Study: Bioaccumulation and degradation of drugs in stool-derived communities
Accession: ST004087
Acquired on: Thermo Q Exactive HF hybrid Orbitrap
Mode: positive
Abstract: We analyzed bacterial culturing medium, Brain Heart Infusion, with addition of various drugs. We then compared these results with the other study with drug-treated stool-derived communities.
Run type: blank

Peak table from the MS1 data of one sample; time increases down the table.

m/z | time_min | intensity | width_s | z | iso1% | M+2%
201.976 | 0.74 | 8.0e4 | 7 | - | - | -
396.293 | 0.74 | 7.9e4 | 11 | - | - | -
214.109 | 0.74 | 6.3e4 | 3 | - | - | -
187.126 | 0.74 | 4.7e4 | 2 | - | - | -
226.180 | 0.75 | 1.1e5 | 19 | - | - | -
278.124 | 0.75 | 1.1e5 | 8 | - | - | -
99.056 | 0.75 | 9.5e4 | 25 | - | - | -
188.107 | 0.75 | 6.8e4 | 12 | - | - | -
241.002 | 0.75 | 6.3e4 | 6 | - | - | -
227.175 | 0.75 | 6.1e4 | 2 | - | - | -
204.123 | 0.75 | 6.1e4 | 3 | - | - | -
124.062 | 0.75 | 4.5e4 | 4 | - | - | -
392.288 | 0.75 | 4.5e4 | 6 | - | - | -
131.082 | 0.75 | 1.4e5 | 4 | - | - | -
171.138 | 0.75 | 1.3e5 | 67 | - | - | -
126.055 | 0.75 | 1.1e5 | 23 | - | - | -
214.033 | 0.75 | 9.8e4 | 8 | - | - | -
469.208 | 0.75 | 9.7e4 | 7 | - | - | -
249.196 | 0.75 | 9.4e4 | 4 | - | - | -
196.119 | 0.75 | 9.1e4 | 47 | - | - | -
180.102 | 0.75 | 7.7e4 | 3 | - | - | -
340.212 | 0.75 | 7.2e4 | 8 | - | - | -
252.189 | 0.75 | 6.9e4 | 18 | - | - | -
239.164 | 0.75 | 6.1e4 | 13 | - | - | -
297.095 | 0.75 | 4.9e4 | 4 | - | - | -
392.192 | 0.75 | 4.8e4 | 4 | - | - | -
199.975 | 0.76 | 3.0e5 | 8 | - | - | -
330.264 | 0.76 | 1.3e5 | 67 | - | - | -
218.981 | 0.76 | 1.2e5 | 8 | - | - | -
286.129 | 0.76 | 8.3e4 | 9 | - | - | -
214.180 | 0.76 | 7.8e4 | 4 | - | - | -
140.107 | 0.76 | 7.2e4 | 64 | - | - | -
142.086 | 0.76 | 7.1e4 | 18 | - | - | -
438.379 | 0.76 | 6.1e4 | 6 | - | - | -
62.044 | 0.76 | 6.0e4 | 4 | - | - | -
101.079 | 0.77 | 1.1e5 | 20 | - | - | -
272.150 | 0.77 | 8.8e4 | 11 | - | - | -
188.143 | 0.77 | 8.1e4 | 3 | - | - | -
201.112 | 0.77 | 6.6e4 | 4 | - | - | -
116.017 | 0.77 | 4.2e4 | 5 | - | - | -
153.066 | 0.78 | 1.2e5 | 9 | - | - | -
190.123 | 0.78 | 6.4e4 | 8 | - | - | -
127.050 | 0.78 | 6.1e4 | 4 | - | - | -
249.185 | 0.78 | 5.7e4 | 11 | - | - | -
538.539 | 0.78 | 2.2e5 | 74 | - | - | -
103.051 | 0.78 | 1.6e5 | 4 | - | - | -
249.135 | 0.78 | 1.5e5 | 72 | - | - | -
664.457 | 0.78 | 1.5e5 | 51 | - | - | -
77.039 | 0.78 | 1.1e5 | 3 | - | - | -
214.149 | 0.78 | 8.3e4 | 24 | - | - | -
199.144 | 0.78 | 7.3e4 | 3 | - | - | -
102.124 | 0.78 | 6.8e4 | 10 | - | - | -
241.107 | 0.78 | 6.3e4 | 8 | - | - | -
190.098 | 0.78 | 6.2e4 | 12 | - | - | -
172.170 | 0.78 | 4.4e4 | 5 | - | - | -
566.570 | 0.79 | 1.9e5 | 24 | - | - | -
137.025 | 0.79 | 6.1e4 | 11 | - | - | -
205.144 | 0.79 | 5.2e4 | 4 | - | - | -
112.051 | 0.79 | 5.2e4 | 8 | - | - | -
262.165 | 0.79 | 4.9e4 | 2 | - | - | -
156.102 | 0.79 | 4.9e4 | 11 | - | - | -
214.080 | 0.80 | 1.4e5 | 8 | - | - | -
331.078 | 0.80 | 1.3e5 | 5 | - | - | -
103.956 | 0.80 | 7.1e4 | 39 | - | - | -
271.116 | 0.80 | 7.0e4 | 6 | - | - | -
277.191 | 0.80 | 6.9e4 | 5 | - | - | -
200.192 | 0.80 | 6.4e4 | 11 | - | - | -
230.190 | 0.80 | 4.7e4 | 3 | - | - | -
350.327 | 0.80 | 4.5e4 | 3 | - | - | -
196.161 | 0.80 | 1.2e5 | 63 | - | - | -
290.269 | 0.80 | 1.0e5 | 5 | - | - | -
376.197 | 0.80 | 6.7e4 | 3 | - | - | -
183.138 | 0.80 | 5.7e4 | 3 | - | - | -
260.126 | 0.81 | 4.2e5 | 6 | - | - | -
125.082 | 0.81 | 1.8e5 | 12 | - | - | -
332.208 | 0.81 | 1.3e5 | 4 | - | - | -
212.118 | 0.81 | 1.3e5 | 18 | - | - | -
293.196 | 0.81 | 1.0e5 | 27 | - | - | -
199.169 | 0.81 | 9.5e4 | 51 | - | - | -
138.103 | 0.81 | 8.5e4 | 9 | - | - | -
206.190 | 0.81 | 8.1e4 | 5 | - | - | -
214.030 | 0.81 | 8.0e4 | 5 | - | - | -
163.098 | 0.81 | 7.6e4 | 8 | - | - | -
218.139 | 0.81 | 6.4e4 | 38 | - | - | -
316.321 | 0.81 | 6.3e4 | 6 | - | - | -
182.190 | 0.81 | 5.9e4 | 4 | - | - | -
237.185 | 0.81 | 4.9e4 | 7 | - | - | -
223.154 | 0.81 | 3.9e4 | 2 | - | - | -
128.071 | 0.82 | 1.4e5 | 4 | - | - | -
230.248 | 0.82 | 1.2e5 | 6 | - | - | -
90.055 | 0.82 | 1.0e5 | 24 | - | - | -
198.149 | 0.82 | 7.9e4 | 33 | - | - | -
146.081 | 0.82 | 7.9e4 | 13 | - | - | -
420.333 | 0.82 | 7.2e4 | 19 | - | - | -
231.143 | 0.82 | 6.8e4 | 13 | - | - | -
332.170 | 0.82 | 6.7e4 | 6 | - | - | -
214.070 | 0.82 | 6.6e4 | 4 | - | - | -
129.091 | 0.82 | 6.4e4 | 5 | - | - | -
102.147 | 0.82 | 6.4e4 | 11 | - | - | -
222.185 | 0.82 | 6.4e4 | 8 | - | - | -
232.989 | 0.82 | 6.3e4 | 4 | - | - | -
377.251 | 0.82 | 6.0e4 | 2 | - | - | -
378.176 | 0.82 | 5.9e4 | 9 | - | - | -
140.962 | 0.82 | 5.8e4 | 3 | - | - | -
182.980 | 0.82 | 5.7e4 | 8 | - | - | -
137.107 | 0.82 | 4.2e4 | 3 | - | - | -
309.227 | 0.82 | 1.2e5 | 22 | - | - | -
196.180 | 0.82 | 9.8e4 | 4 | - | - | -
193.959 | 0.82 | 8.8e4 | 17 | - | - | -
274.274 | 0.83 | 4.3e5 | 6 | 1 | 20 | -
276.108 | 0.83 | 1.3e5 | 6 | - | - | -
112.076 | 0.83 | 7.3e4 | 44 | - | - | -
256.176 | 0.83 | 5.3e4 | 7 | - | - | -
124.076 | 0.84 | 2.8e5 | 11 | - | - | -
288.290 | 0.84 | 1.6e5 | 7 | - | - | -
214.105 | 0.84 | 7.1e4 | 6 | - | - | -
308.134 | 0.84 | 6.6e4 | 20 | - | - | -
124.112 | 0.84 | 6.0e4 | 11 | - | - | -
223.181 | 0.84 | 5.8e4 | 3 | - | - | -
294.155 | 0.84 | 5.4e4 | 2 | - | - | -
167.070 | 0.84 | 5.2e4 | 5 | - | - | -
145.122 | 0.84 | 5.1e4 | 8 | - | - | -
85.085 | 0.84 | 5.1e4 | 5 | - | - | -
290.124 | 0.84 | 5.0e4 | 3 | - | - | -
234.097 | 0.85 | 4.2e5 | 8 | - | - | -
219.174 | 0.85 | 3.1e5 | 9 | - | - | -
202.159 | 0.85 | 1.0e5 | 7 | - | - | -
229.061 | 0.85 | 8.7e4 | 14 | - | - | -
252.997 | 0.85 | 7.1e4 | 19 | - | - | -
346.150 | 0.85 | 6.3e4 | 9 | - | - | -
88.022 | 0.85 | 5.2e4 | 9 | - | - | -
225.149 | 0.85 | 5.0e4 | 4 | - | - | -
166.123 | 0.85 | 4.4e4 | 3 | - | - | -
150.091 | 0.85 | 3.7e4 | 3 | - | - | -
329.176 | 0.86 | 4.5e5 | 4 | - | - | -
236.053 | 0.86 | 1.4e5 | 9 | - | - | -
338.002 | 0.86 | 8.8e4 | 6 | - | - | -
322.073 | 0.86 | 6.4e4 | 4 | - | - | -
306.191 | 0.86 | 5.3e4 | 3 | - | - | -
183.138 | 0.86 | 4.4e4 | 2 | - | - | -
214.180 | 0.86 | 4.3e4 | 2 | - | - | -
280.043 | 0.87 | 3.3e5 | 10 | - | - | -
445.088 | 0.87 | 2.6e5 | 9 | - | - | -
298.053 | 0.87 | 1.1e5 | 7 | - | - | -
274.993 | 0.87 | 7.9e4 | 6 | - | - | -
136.076 | 0.87 | 5.2e4 | 6 | - | - | -
273.138 | 0.87 | 1.3e5 | 7 | - | - | -
77.039 | 0.87 | 9.9e4 | 3 | - | - | -
262.129 | 0.87 | 8.6e4 | 13 | - | - | -
413.151 | 0.87 | 7.9e4 | 10 | - | - | -
285.022 | 0.87 | 7.8e4 | 9 | - | - | -
178.159 | 0.87 | 6.1e4 | 15 | - | - | -
127.112 | 0.87 | 5.6e4 | 5 | - | - | -
220.178 | 0.87 | 5.5e4 | 8 | - | - | -
244.155 | 0.87 | 5.0e4 | 11 | - | - | -
406.329 | 0.87 | 4.8e4 | 2 | - | - | -
214.107 | 0.87 | 4.7e4 | 5 | - | - | -
139.095 | 0.87 | 4.3e4 | 7 | - | - | -
115.123 | 0.88 | 1.9e5 | 36 | - | - | -
215.139 | 0.88 | 1.8e5 | 7 | - | - | -
117.147 | 0.88 | 1.2e5 | 19 | - | - | -
180.102 | 0.88 | 1.0e5 | 8 | - | - | -
246.243 | 0.88 | 9.2e4 | 9 | - | - | -
196.180 | 0.88 | 8.7e4 | 3 | - | - | -
150.128 | 0.88 | 8.3e4 | 56 | - | - | -
152.107 | 0.88 | 8.1e4 | 21 | - | - | -
279.180 | 0.88 | 7.2e4 | 18 | - | - | -
295.191 | 0.88 | 5.2e4 | 6 | - | - | -
229.144 | 0.88 | 5.0e4 | 4 | - | - | -
209.117 | 0.88 | 4.8e4 | 6 | - | - | -
100.040 | 0.88 | 4.7e4 | 5 | - | - | -
352.197 | 0.88 | 4.7e4 | 4 | - | - | -
320.134 | 0.88 | 4.6e4 | 2 | - | - | -
385.351 | 0.89 | 2.4e5 | 70 | - | - | -
102.132 | 0.89 | 1.3e5 | 11 | - | - | -
196.159 | 0.89 | 1.1e5 | 63 | - | - | -
189.113 | 0.89 | 8.1e4 | 19 | - | - | -
113.071 | 0.89 | 7.0e4 | 7 | - | - | -
196.220 | 0.89 | 6.9e4 | 19 | - | - | -
684.204 | 0.89 | 6.0e4 | 10 | - | - | -
200.164 | 0.89 | 5.4e4 | 4 | - | - | -
237.149 | 0.89 | 5.0e4 | 4 | - | - | -
665.460 | 0.89 | 5.0e4 | 6 | - | - | -
321.069 | 0.89 | 4.1e5 | 9 | - | - | -
321.046 | 0.89 | 2.0e5 | 10 | - | - | -
178.123 | 0.89 | 1.4e5 | 6 | - | - | -
323.070 | 0.89 | 1.2e5 | 10 | - | - | -
138.055 | 0.89 | 1.2e5 | 8 | - | - | -
310.310 | 0.89 | 6.6e4 | 40 | - | - | -
240.131 | 0.89 | 5.7e4 | 4 | - | - | -
196.156 | 0.89 | 5.5e4 | 6 | - | - | -
286.129 | 0.89 | 5.3e4 | 3 | - | - | -
170.081 | 0.89 | 5.2e4 | 3 | - | - | -
185.154 | 0.89 | 5.1e4 | 36 | - | - | -
116.017 | 0.89 | 4.8e4 | 4 | - | - | -
260.150 | 0.89 | 4.5e4 | 6 | - | - | -
196.186 | 0.89 | 4.4e4 | 3 | - | - | -
262.151 | 0.90 | 1.6e5 | 10 | - | - | -
248.113 | 0.90 | 8.4e4 | 6 | - | - | -
378.176 | 0.90 | 6.3e4 | 3 | - | - | -
290.269 | 0.90 | 5.8e4 | 16 | - | - | -
682.486 | 0.90 | 5.0e4 | 12 | - | - | -
202.108 | 0.90 | 3.9e4 | 3 | - | - | -
294.207 | 0.91 | 1.1e5 | 61 | - | - | -
214.033 | 0.91 | 9.3e4 | 7 | - | - | -
77.039 | 0.91 | 8.9e4 | 3 | - | - | -
325.041 | 0.91 | 7.3e4 | 11 | - | - | -
227.201 | 0.91 | 7.0e4 | 49 | - | - | -
336.326 | 0.91 | 6.8e4 | 32 | - | - | -
376.197 | 0.91 | 6.0e4 | 3 | - | - | -
137.107 | 0.91 | 5.4e4 | 6 | - | - | -
243.134 | 0.91 | 5.0e4 | 8 | - | - | -
225.149 | 0.91 | 4.3e4 | 4 | - | - | -
332.233 | 0.91 | 3.4e4 | 3 | - | - | -
316.020 | 0.91 | 1.8e5 | 11 | - | - | -
102.124 | 0.91 | 8.7e4 | 8 | - | - | -
102.109 | 0.91 | 6.4e4 | 27 | - | - | -
124.062 | 0.91 | 5.8e4 | 23 | - | - | -
294.228 | 0.91 | 5.8e4 | 30 | - | - | -
295.211 | 0.91 | 5.1e4 | 11 | - | - | -
348.166 | 0.91 | 4.7e4 | 4 | - | - | -
153.127 | 0.91 | 4.0e4 | 6 | - | - | -
187.083 | 0.91 | 4.0e4 | 2 | - | - | -
290.124 | 0.91 | 3.9e4 | 3 | - | - | -
362.073 | 0.92 | 1.1e5 | 10 | - | - | -
101.108 | 0.92 | 6.5e4 | 9 | - | - | -
126.091 | 0.92 | 5.8e4 | 54 | - | - | -
205.144 | 0.92 | 5.5e4 | 10 | - | - | -
237.185 | 0.92 | 5.1e4 | 3 | - | - | -
661.115 | 0.93 | 7.4e4 | 6 | - | - | -
255.159 | 0.93 | 5.3e4 | 8 | - | - | -
87.092 | 0.93 | 5.0e4 | 3 | - | - | -
218.111 | 0.93 | 4.9e4 | 8 | - | - | -
143.959 | 0.93 | 4.9e4 | 5 | - | - | -
340.075 | 0.94 | 2.4e5 | 6 | - | - | -
109.059 | 0.94 | 1.2e5 | 6 | - | - | -
224.128 | 0.94 | 8.7e4 | 5 | - | - | -
466.133 | 0.94 | 7.8e4 | 7 | - | - | -
127.050 | 0.94 | 5.4e4 | 6 | - | - | -
184.091 | 0.94 | 2.4e5 | 4 | - | - | -
299.049 | 0.94 | 1.7e5 | 10 | - | - | -
167.086 | 0.94 | 1.4e5 | 5 | - | - | -
422.098 | 0.94 | 1.1e5 | 8 | - | - | -
421.111 | 0.94 | 1.0e5 | 7 | - | - | -
143.107 | 0.94 | 7.9e4 | 7 | - | - | -
623.214 | 0.94 | 7.3e4 | 4 | - | - | -
606.188 | 0.94 | 7.1e4 | 6 | - | - | -
272.186 | 0.94 | 5.2e4 | 7 | - | - | -
424.363 | 0.94 | 4.5e4 | 5 | - | - | -
186.112 | 0.94 | 4.5e4 | 4 | - | - | -
464.133 | 0.95 | 1.1e5 | 8 | - | - | -
62.037 | 0.95 | 9.2e4 | 7 | - | - | -
164.107 | 0.95 | 6.1e4 | 14 | - | - | -
408.368 | 0.95 | 5.6e4 | 22 | - | - | -
326.025 | 0.95 | 5.5e4 | 9 | - | - | -
186.094 | 0.95 | 3.8e4 | 3 | - | - | -
458.075 | 0.96 | 8.9e4 | 9 | - | - | -
214.070 | 0.96 | 7.1e4 | 3 | - | - | -
223.133 | 0.96 | 5.3e4 | 2 | - | - | -
82.071 | 0.96 | 4.9e4 | 2 | - | - | -
316.139 | 0.96 | 7.8e4 | 18 | - | - | -
186.149 | 0.96 | 7.8e4 | 27 | - | - | -
214.105 | 0.96 | 6.3e4 | 11 | - | - | -
385.074 | 0.96 | 5.5e4 | 2 | - | - | -
252.123 | 0.96 | 5.1e4 | 9 | - | - | -
179.143 | 0.96 | 4.9e4 | 4 | - | - | -
189.149 | 0.97 | 5.5e4 | 11 | - | - | -
183.138 | 0.97 | 5.2e4 | 23 | - | - | -
238.004 | 0.97 | 3.2e4 | 3 | - | - | -
84.045 | 0.98 | 1.4e5 | 85 | - | - | -
154.086 | 0.98 | 8.2e4 | 21 | - | - | -
85.085 | 0.98 | 6.1e4 | 4 | - | - | -
350.327 | 0.98 | 4.9e4 | 4 | - | - | -
73.077 | 0.98 | 4.8e4 | 9 | - | - | -
185.081 | 0.98 | 4.3e4 | 4 | - | - | -
250.129 | 0.99 | 4.4e5 | 10 | - | - | -
680.481 | 0.99 | 4.2e5 | 70 | - | - | -
139.123 | 0.99 | 2.1e5 | 26 | - | - | -
168.066 | 0.99 | 1.7e5 | 15 | - | - | -
198.177 | 0.99 | 1.7e5 | 83 | - | - | -
218.102 | 0.99 | 1.5e5 | 8 | - | - | -
201.076 | 0.99 | 8.0e4 | 6 | - | - | -
200.192 | 0.99 | 6.8e4 | 10 | - | - | -
482.405 | 0.99 | 6.0e4 | 8 | - | - | -
320.171 | 0.99 | 5.1e4 | 2 | - | - | -
164.143 | 0.99 | 4.4e4 | 2 | - | - | -
241.216 | 0.99 | 4.1e4 | 4 | - | - | -
131.070 | 0.99 | 4.0e4 | 8 | - | - | -
255.084 | 0.99 | 7.1e4 | 8 | - | - | -
203.089 | 0.99 | 5.2e4 | 5 | - | - | -
163.125 | 0.99 | 4.6e4 | 3 | - | - | -
282.279 | 1.00 | 1.1e5 | 36 | - | - | -
304.139 | 1.00 | 9.2e4 | 18 | - | - | -
332.999 | 1.00 | 4.3e4 | 5 | - | - | -
207.159 | 1.01 | 7.1e4 | 56 | - | - | -
290.160 | 1.01 | 6.4e4 | 16 | - | - | -
161.117 | 1.01 | 5.4e4 | 30 | - | - | -
190.108 | 1.01 | 5.2e4 | 4 | - | - | -
130.050 | 1.01 | 4.0e4 | 5 | - | - | -
304.175 | 1.01 | 3.6e4 | 6 | - | - | -
302.124 | 1.01 | 7.8e4 | 14 | - | - | -
271.167 | 1.01 | 7.5e4 | 38 | - | - | -
338.001 | 1.01 | 6.1e4 | 6 | - | - | -
125.096 | 1.01 | 5.7e4 | 5 | - | - | -
238.180 | 1.01 | 4.6e4 | 5 | - | - | -
241.180 | 1.01 | 4.2e4 | 3 | - | - | -
190.097 | 1.01 | 3.7e4 | 3 | - | - | -
663.454 | 1.02 | 3.0e5 | 68 | - | - | -
208.127 | 1.02 | 1.4e5 | 40 | - | - | -
214.099 | 1.02 | 1.2e5 | 5 | - | - | -
218.212 | 1.02 | 9.4e4 | 5 | - | - | -
124.082 | 1.02 | 7.3e4 | 5 | - | - | -
236.149 | 1.02 | 6.6e4 | 23 | - | - | -
124.094 | 1.02 | 6.4e4 | 11 | - | - | -
196.222 | 1.02 | 6.1e4 | 9 | - | - | -
249.170 | 1.02 | 6.0e4 | 52 | - | - | -
101.108 | 1.02 | 6.0e4 | 19 | - | - | -
240.131 | 1.02 | 5.1e4 | 8 | - | - | -
135.080 | 1.02 | 4.8e4 | 3 | - | - | -
103.125 | 1.02 | 4.7e4 | 2 | - | - | -
234.097 | 1.02 | 4.1e4 | 5 | - | - | -
328.285 | 1.02 | 4.0e4 | 3 | - | - | -
61.049 | 1.02 | 3.9e4 | 4 | - | - | -
83.061 | 1.03 | 4.3e5 | 16 | - | - | -
229.199 | 1.03 | 6.4e4 | 51 | - | - | -
172.170 | 1.03 | 5.4e4 | 15 | - | - | -
255.159 | 1.03 | 5.1e4 | 11 | - | - | -
255.232 | 1.03 | 3.9e4 | 4 | - | - | -
214.971 | 1.03 | 3.6e4 | 3 | - | - | -
133.079 | 1.03 | 3.4e4 | 5 | - | - | -
239.164 | 1.03 | 5.8e4 | 6 | - | - | -
256.264 | 1.03 | 5.7e4 | 24 | - | - | -
222.149 | 1.03 | 3.8e4 | 3 | - | - | -
420.332 | 1.04 | 7.1e4 | 47 | - | - | -
242.011 | 1.04 | 6.6e4 | 8 | - | - | -
187.144 | 1.04 | 5.9e4 | 11 | - | - | -
174.149 | 1.04 | 5.6e4 | 10 | - | - | -
116.082 | 1.04 | 5.3e4 | 10 | - | - | -
251.164 | 1.04 | 3.4e4 | 5 | - | - | -
125.107 | 1.05 | 2.4e5 | 24 | - | - | -
174.957 | 1.05 | 6.3e4 | 25 | - | - | -
302.306 | 1.05 | 6.1e4 | 16 | - | - | -
169.977 | 1.05 | 5.2e4 | 21 | - | - | -
266.196 | 1.05 | 4.9e4 | 5 | - | - | -
214.102 | 1.06 | 1.5e5 | 8 | - | - | -
111.056 | 1.06 | 1.2e5 | 97 | - | - | -
394.353 | 1.06 | 7.7e4 | 45 | - | - | -
685.204 | 1.06 | 5.5e4 | 3 | - | - | -
151.075 | 1.06 | 4.8e4 | 4 | - | - | -
266.160 | 1.06 | 4.7e4 | 3 | - | - | -
140.071 | 1.06 | 4.1e4 | 6 | - | - | -
225.149 | 1.06 | 3.8e4 | 3 | - | - | -
165.137 | 1.06 | 3.8e4 | 3 | - | - | -
215.128 | 1.06 | 3.4e4 | 3 | - | - | -
214.080 | 1.06 | 1.3e5 | 3 | - | - | -
130.061 | 1.06 | 6.3e4 | 6 | - | - | -
137.025 | 1.06 | 5.3e4 | 5 | - | - | -
332.149 | 1.06 | 4.6e4 | 7 | - | - | -
212.149 | 1.06 | 4.6e4 | 7 | - | - | -
102.148 | 1.06 | 4.5e4 | 6 | - | - | -
143.959 | 1.06 | 3.5e4 | 5 | - | - | -
77.039 | 1.07 | 1.0e5 | 8 | - | - | -
214.109 | 1.07 | 7.6e4 | 18 | - | - | -
196.155 | 1.07 | 5.5e4 | 5 | - | - | -
93.070 | 1.07 | 4.9e4 | 8 | - | - | -
170.027 | 1.07 | 4.5e4 | 4 | - | - | -
100.040 | 1.08 | 5.7e4 | 56 | - | - | -
156.102 | 1.08 | 4.9e4 | 9 | - | - | -
292.285 | 1.08 | 4.5e4 | 5 | - | - | -
152.082 | 1.08 | 4.4e4 | 16 | - | - | -
224.012 | 1.08 | 4.4e4 | 7 | - | - | -
122.071 | 1.08 | 4.4e4 | 8 | - | - | -
226.012 | 1.08 | 4.0e4 | 6 | - | - | -
90.977 | 1.08 | 4.0e4 | 4 | - | - | -
139.016 | 1.08 | 3.7e4 | 3 | - | - | -
149.096 | 1.08 | 3.4e4 | 3 | - | - | -
125.096 | 1.08 | 7.7e4 | 3 | - | - | -
277.191 | 1.08 | 4.7e4 | 11 | - | - | -
167.101 | 1.09 | 2.0e5 | 76 | - | - | -
196.180 | 1.09 | 1.1e5 | 14 | - | - | -
120.066 | 1.09 | 7.2e4 | 8 | - | - | -
252.123 | 1.09 | 5.7e4 | 26 | - | - | -
103.125 | 1.09 | 5.5e4 | 4 | - | - | -
148.112 | 1.09 | 3.8e4 | 5 | - | - | -
565.567 | 1.10 | 4.7e5 | 70 | - | - | -
214.145 | 1.10 | 8.9e4 | 12 | - | - | -
102.132 | 1.10 | 7.8e4 | 8 | - | - | -
102.124 | 1.10 | 6.6e4 | 4 | - | - | -
220.118 | 1.10 | 5.6e4 | 4 | - | - | -
122.060 | 1.10 | 5.3e4 | 8 | - | - | -
196.185 | 1.10 | 5.2e4 | 20 | - | - | -
428.337 | 1.10 | 5.2e4 | 13 | - | - | -
275.277 | 1.10 | 5.1e4 | 10 | - | - | -
332.006 | 1.10 | 4.8e4 | 11 | - | - | -
127.087 | 1.10 | 4.8e4 | 4 | - | - | -
238.004 | 1.10 | 4.8e4 | 6 | - | - | -
118.069 | 1.10 | 4.5e4 | 5 | - | - | -
356.279 | 1.10 | 4.3e4 | 5 | - | - | -
102.147 | 1.10 | 6.3e4 | 18 | - | - | -
185.116 | 1.10 | 6.0e4 | 6 | - | - | -
